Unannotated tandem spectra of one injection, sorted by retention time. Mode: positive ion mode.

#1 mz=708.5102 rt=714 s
strong (>30%): 708.508 664.458 663.453 607.389 552.335 551.327 496.268 495.266 439.201
medium (5-30%): 705.519 705.482 705.447 704.513 665.461 608.389 553.330 549.355 497.271 440.205 383.140 371.163 236.156 226.953 200.133
weak (<5%): 706.630 698.675 496.578 496.498 480.505 472.349 457.369 436.952 384.142 372.169 325.172 303.239

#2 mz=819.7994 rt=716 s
strong (>30%): 686.438 685.437
medium (5-30%): 817.510 816.071 816.030 794.543 783.260 754.850 691.933 687.439 683.335 660.591 651.865 635.575 598.385 571.254 504.814 494.563 488.335 466.361 451.313 421.107 418.966 396.368 362.932 341.209 328.038 226.953 172.108 161.109 159.003 158.965 158.096 158.026 156.136 154.133

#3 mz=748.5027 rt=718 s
strong (>30%): 711.378 709.382 685.435 226.950
medium (5-30%): 746.841 746.547 745.836 745.544 745.468 745.413 744.844 744.539 715.431 712.382 710.383 703.442 695.346 687.501 686.430 663.551 635.365 595.435 589.406 576.345 572.478 548.344 538.327 483.305 475.993 422.272 403.159 269.102 251.094 236.139 177.095 158.963

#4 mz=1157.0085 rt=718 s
strong (>30%): 495.570 494.566
medium (5-30%): 1157.009 685.427 498.903 362.923 226.950 158.966
weak (<5%): 1152.954 1152.482 1058.757 1002.734 917.721 770.843 746.511 728.873 681.309 613.209 567.931 499.254 495.263 493.546 493.511 493.405 493.334 480.893 468.901 459.867 430.905 320.864 283.011 270.975 265.968 197.116 174.035 149.004

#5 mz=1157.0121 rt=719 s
strong (>30%): 495.568 494.566
medium (5-30%): 1157.011 687.440 498.899 496.570 430.910 362.917 226.952
weak (<5%): 1084.823 1073.255 1039.935 991.806 868.602 737.156 703.348 686.438 685.436 660.811 639.579 634.898 566.893 512.875 498.553 497.572 494.388 494.346 493.381 448.861 431.926 383.220 363.928 294.936 263.120 213.104 158.963

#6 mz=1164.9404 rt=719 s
strong (>30%): 686.441 685.440 226.953
medium (5-30%): 1164.939 1074.794 833.815 803.795 758.578 732.841 716.516 703.427 697.182 687.437 609.489 583.868 566.921 566.884 508.583 503.510 500.234 498.905 497.576 447.905 438.089 436.973 432.915 430.909 429.272 420.901 411.155 362.931 352.900 311.932 186.109 158.967 111.119

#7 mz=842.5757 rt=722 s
strong (>30%): 842.576 566.890 226.952
medium (5-30%): 840.653 839.494 783.656 782.552 770.841 731.447 711.094 702.863 670.930 663.453 634.866 583.262 582.787 568.897 517.273 499.918 466.538 446.180 433.955 430.918 403.218 386.863 364.181 362.926 352.904 347.161 346.165 311.928 301.160 288.017 177.124 158.964 146.117

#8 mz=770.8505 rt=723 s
strong (>30%): 566.892 498.902 430.916 362.927 226.951 158.965
medium (5-30%): 770.851 769.026 768.833 757.767 748.708 707.621 706.618 704.505 702.865 686.976 658.471 652.424 636.810 635.882 634.875 608.895 577.315 551.283 548.838 536.966 515.546 407.934 320.871 242.951 227.953 223.817 222.177 150.009 136.125 124.152

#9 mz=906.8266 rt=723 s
strong (>30%): 362.925 226.953
medium (5-30%): 904.619 903.598 839.629 839.489 838.873 838.834 772.850 771.858 770.859 703.849 703.480 702.856 650.839 634.877 632.059 608.851 581.217 566.888 511.322 498.904 494.565 475.325 430.912 385.241 362.999 294.940 284.274 270.988 249.145 235.170 227.968 216.921 158.966 122.097

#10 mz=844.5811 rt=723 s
strong (>30%): 844.581 842.575
medium (5-30%): 842.773 842.489 841.578 841.489 839.484 835.949 832.041 831.318 807.557 795.547 778.856 708.640 706.625 704.860 699.564 686.465 670.427 634.888 567.916 509.196 502.653 494.581 472.903 430.909 364.174 362.922 346.167 336.931 324.366 302.202 300.158 298.105 294.953 245.276

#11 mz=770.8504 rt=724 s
strong (>30%): 769.256 634.876 566.886 498.904 430.912 362.928 226.951 158.965
medium (5-30%): 769.303 769.032 769.016 769.002 768.800 768.558 768.509 758.276 757.996 757.754 752.015 750.499 748.685 719.063 715.403 706.654 702.861 697.865 658.929 567.893 503.817 499.915 431.914 364.942 330.215 294.944 108.082 102.859

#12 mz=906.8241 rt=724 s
strong (>30%): 634.879 226.951
medium (5-30%): 904.655 904.618 893.482 839.495 771.631 770.856 702.870 632.248 608.251 582.863 566.891 555.239 526.344 523.596 498.900 472.349 435.911 430.912 412.108 364.923 362.927 359.203 343.152 326.951 311.295 296.993 294.939 283.319 267.094 247.086 243.142 227.954 174.943 158.967

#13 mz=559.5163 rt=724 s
strong (>30%): 559.517
medium (5-30%): 557.562 557.480 557.444 557.372 557.330 556.565 556.521 494.992 492.193 474.938 451.292 446.659 431.236 425.130 422.885 367.139 362.924 357.147 352.900 336.919 301.187 288.098 284.915 274.167 268.954 256.242 252.963 247.061 226.950 218.926 216.923 208.968 158.964 135.049

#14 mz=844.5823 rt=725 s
strong (>30%): 844.586 842.574
medium (5-30%): 841.801 841.681 841.553 841.493 841.306 831.570 831.047 800.819 784.540 783.613 782.797 782.554 752.539 706.632 685.448 670.904 664.657 661.424 621.443 620.516 608.875 568.342 566.901 474.210 467.538 430.913 364.171 362.925 302.224 298.909 226.951 197.871 193.164 154.005

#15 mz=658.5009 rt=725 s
strong (>30%): 658.499 601.447 549.339 489.315 377.196 225.076
medium (5-30%): 656.479 655.516 640.892 602.442 550.345 546.377 490.324 467.346 461.407 438.234 434.251 430.909 399.220 388.253 355.213 322.315 292.161 272.187 243.083 230.930 226.079 208.069 207.063 197.086 184.894 179.076 163.079 161.058 151.891 133.067

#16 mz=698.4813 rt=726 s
strong (>30%): 430.915 226.950
medium (5-30%): 698.486 696.664 696.623 696.603 679.926 679.646 655.027 634.882 591.386 586.336 574.372 573.485 567.880 566.884 530.867 498.903 488.870 487.002 458.399 440.862 422.880 415.272 402.040 362.927 352.895 330.930 311.288 311.003 294.935 227.910 219.126 216.919 158.962 149.140

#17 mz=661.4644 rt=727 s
strong (>30%): 661.463 658.503
medium (5-30%): 659.604 659.506 658.615 658.370 657.496 601.435 550.344 549.339 547.385 546.375 496.055 489.320 437.217 434.246 377.190 228.097 226.956 226.081 225.077 207.065 179.069 136.082
weak (<5%): 658.097 657.600 657.402 602.453 490.325 456.835 265.065 243.089 224.937 208.069 161.058 151.079

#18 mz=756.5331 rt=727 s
strong (>30%): 756.534
medium (5-30%): 754.733 754.608 754.428 733.520 727.690 721.739 712.384 711.377 697.665 696.516 692.823 686.430 685.435 671.522 646.192 620.516 584.389 561.868 529.311 520.818 513.488 475.801 472.907 453.276 441.356 430.921 412.334 321.159 320.147 301.205 288.064 279.171 256.127 235.140 226.952

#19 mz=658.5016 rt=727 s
strong (>30%): 658.503 546.378 225.076
medium (5-30%): 655.523 601.441 591.595 550.332 549.340 547.375 507.325 489.310 472.379 435.259 434.248 392.046 385.979 377.191 375.458 336.912 320.902 320.859 317.185 282.278 252.876 243.086 226.954 207.063 197.078 193.094 179.070 173.153 163.070 158.961 133.062 112.839 107.072

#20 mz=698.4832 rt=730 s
strong (>30%): 698.486 634.874 566.887 430.914 226.953
medium (5-30%): 696.648 696.508 696.437 696.007 665.397 661.548 628.563 627.596 603.986 566.405 563.827 562.222 498.898 427.086 422.763 421.292 390.842 388.328 377.350 372.285 363.910 362.969 362.927 312.297 311.294 294.944 278.219 227.961 178.159 167.061 158.960

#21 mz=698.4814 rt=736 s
strong (>30%): 698.486 430.912 226.951
medium (5-30%): 696.651 696.582 696.230 695.516 671.485 657.483 651.571 635.879 634.891 619.668 570.373 567.890 566.893 566.550 498.899 496.940 479.261 466.520 431.912 425.330 422.879 401.222 362.926 311.291 300.300 294.936 219.922 219.099 218.918 218.126 216.926 158.964 147.118

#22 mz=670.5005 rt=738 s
strong (>30%): 670.499 226.951
medium (5-30%): 668.705 668.655 668.107 640.942 627.528 615.485 604.282 559.387 558.374 553.419 523.285 446.243 430.918 391.265 362.976 362.927 347.252 334.134 317.114 312.296 294.939 264.159 263.171 200.953 197.977 189.013 158.963 82.959
weak (<5%): 667.202 428.241 383.909 349.197 266.977 214.116

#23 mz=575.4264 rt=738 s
strong (>30%): 575.427
medium (5-30%): 573.719 573.562 573.393 572.499 526.933 509.298 492.568 491.853 478.469 463.305 440.874 439.150 371.162 306.884 265.960 226.954 208.107 207.100 200.950
weak (<5%): 508.131 496.572 477.430 465.300 456.752 448.051 444.545 437.218 417.383 351.171 311.864 284.294 268.964 243.940 223.153 177.124

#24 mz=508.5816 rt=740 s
strong (>30%): 508.581
medium (5-30%): 256.296 240.266
weak (<5%): 506.574 506.530 505.544 505.328 492.498 491.466 489.795 451.791 439.155 438.218 437.235 405.298 375.023 371.183 371.153 369.897 296.332 294.939 285.332 283.329 270.313 268.301 257.304 256.258 232.900 229.237 226.947 220.951 218.918 184.111 111.118

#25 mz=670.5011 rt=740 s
strong (>30%): 670.500 362.924
medium (5-30%): 668.633 667.398 660.452 635.901 634.868 629.373 627.515 606.408 558.378 547.375 498.953 489.073 462.920 446.259 437.189 430.915 428.243 363.257 346.244 338.909 334.133 316.108 312.300 283.267 282.285 265.247 263.159 235.131 227.953 226.955 158.963 121.061 118.089 111.081

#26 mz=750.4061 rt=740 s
strong (>30%): 711.377 710.384 709.380 226.952
medium (5-30%): 748.080 747.861 747.526 746.848 739.486 731.753 714.142 712.385 710.476 709.549 693.350 686.435 685.490 685.425 590.391 533.209 521.835 495.567 494.556 447.909 411.781 359.327 354.085 340.214 320.872 313.282 301.170 294.946 272.194 267.839 196.034 158.968

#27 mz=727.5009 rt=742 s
strong (>30%): 686.440 685.436
medium (5-30%): 687.441
weak (<5%): 727.508 703.438 688.452 658.496 320.864

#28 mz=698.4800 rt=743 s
strong (>30%): 566.885 430.916 362.926 226.951 158.965
medium (5-30%): 698.482 696.650 695.729 692.835 686.883 669.478 664.930 652.545 634.877 626.843 571.369 558.859 557.064 510.311 488.866 481.102 472.956 459.372 436.346 432.908 426.963 381.291 374.284 370.259 325.155 311.293 294.945 251.052 245.238 227.959 178.098

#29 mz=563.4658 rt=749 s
strong (>30%): 430.914 362.923 226.950 158.965
medium (5-30%): 563.464 561.388 561.240 560.567 560.523 560.373 549.527 533.815 498.917 494.124 467.537 466.540 466.262 447.348 431.927 423.949 413.887 357.142 296.983 294.939 289.924 282.315 282.288 277.929 273.891 268.298 254.281 252.871 226.983 216.932 173.075 146.072

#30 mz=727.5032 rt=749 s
strong (>30%): 686.437 685.433
medium (5-30%): 727.512 687.440 226.952
weak (<5%): 725.431 724.837 724.487 712.298 708.744 690.844 688.440 687.818 685.557 684.031 660.794 660.487 645.489 618.382 602.255 553.868 550.530 546.853 525.815 522.844 522.167 498.907 488.092 413.267 385.119 317.894 282.238 270.978 243.943 207.068 158.962

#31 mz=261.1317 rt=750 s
strong (>30%): 261.132
medium (5-30%): 259.194 259.158 220.106 205.066 193.128

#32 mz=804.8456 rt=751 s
strong (>30%): 430.918 362.929 226.950 146.120
medium (5-30%): 761.100 734.522 702.854 692.718 634.873 624.831 605.536 566.890 565.466 547.356 537.352 499.922 498.907 468.534 446.814 435.182 430.703 422.967 382.033 364.931 352.899 343.311 294.937 264.959 263.126 244.164 243.949 216.929 158.963 147.123 135.007 111.091

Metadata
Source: Cyanobacteria
Instrument: maXis
Preparation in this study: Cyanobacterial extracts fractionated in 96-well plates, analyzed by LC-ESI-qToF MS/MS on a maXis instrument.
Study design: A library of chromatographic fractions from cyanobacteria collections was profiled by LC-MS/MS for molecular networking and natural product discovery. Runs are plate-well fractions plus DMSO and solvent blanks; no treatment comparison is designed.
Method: LC-ESI-qToF MS/MS, maXis
Study: Cyanobacteria
